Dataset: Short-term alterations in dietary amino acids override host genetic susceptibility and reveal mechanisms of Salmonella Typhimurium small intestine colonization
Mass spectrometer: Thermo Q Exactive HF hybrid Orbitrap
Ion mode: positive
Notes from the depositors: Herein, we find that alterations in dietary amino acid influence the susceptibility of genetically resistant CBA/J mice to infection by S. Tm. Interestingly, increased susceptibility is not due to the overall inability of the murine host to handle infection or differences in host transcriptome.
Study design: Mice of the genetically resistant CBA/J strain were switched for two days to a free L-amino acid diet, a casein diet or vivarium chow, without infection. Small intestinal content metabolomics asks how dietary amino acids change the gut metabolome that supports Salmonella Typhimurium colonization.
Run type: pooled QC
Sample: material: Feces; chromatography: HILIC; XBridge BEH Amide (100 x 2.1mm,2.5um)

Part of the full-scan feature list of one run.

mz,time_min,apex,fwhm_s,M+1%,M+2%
360.224,9.67,9.0e5,5,15,-
417.245,9.67,5.3e5,6,25,-
257.124,9.67,1.8e6,5,11,-
437.134,9.68,5.1e5,6,20,-
347.192,9.68,4.8e5,5,20,-
836.894,9.68,4.8e5,5,-,-
982.826,9.68,4.4e5,5,-,-
267.157,9.68,4.0e5,6,-,-
374.240,9.69,4.0e5,5,22,-
74.096,9.70,3.0e6,1,-,-
219.134,9.70,1.3e6,5,-,-
574.333,9.70,4.4e5,5,56,-
835.891,9.70,1.1e6,5,87,-
378.248,9.70,8.8e5,6,39,-
982.492,9.70,4.8e5,6,-,-
342.140,9.71,2.4e6,6,15,4
331.198,9.71,1.7e6,6,-,-
346.208,9.71,1.5e6,9,11,-
118.086,9.71,7.9e5,17,-,-
415.224,9.71,6.4e5,5,46,-
377.130,9.71,5.6e5,6,14,-
275.171,9.72,1.5e6,10,16,94
517.273,9.72,5.7e5,5,22,-
711.403,9.72,4.8e5,5,97,-
324.129,9.72,4.1e5,5,-,-
416.298,9.72,4.0e5,5,21,-
375.199,9.72,1.1e6,5,15,-
222.656,9.74,1.6e6,6,23,-
571.315,9.74,4.1e5,6,63,-
248.088,9.74,2.6e6,6,10,-
314.171,9.75,7.3e5,5,18,-
110.071,9.75,4.6e5,7,-,-
532.309,9.76,4.4e5,6,26,-
344.182,9.77,6.1e5,5,-,-
447.256,9.78,4.6e5,9,-,-
522.814,9.79,1.7e6,5,62,-
416.226,9.79,1.2e6,5,20,-
397.256,9.79,6.9e5,7,-,-
271.104,9.79,5.4e5,5,12,-
257.179,9.79,5.3e5,10,-,-
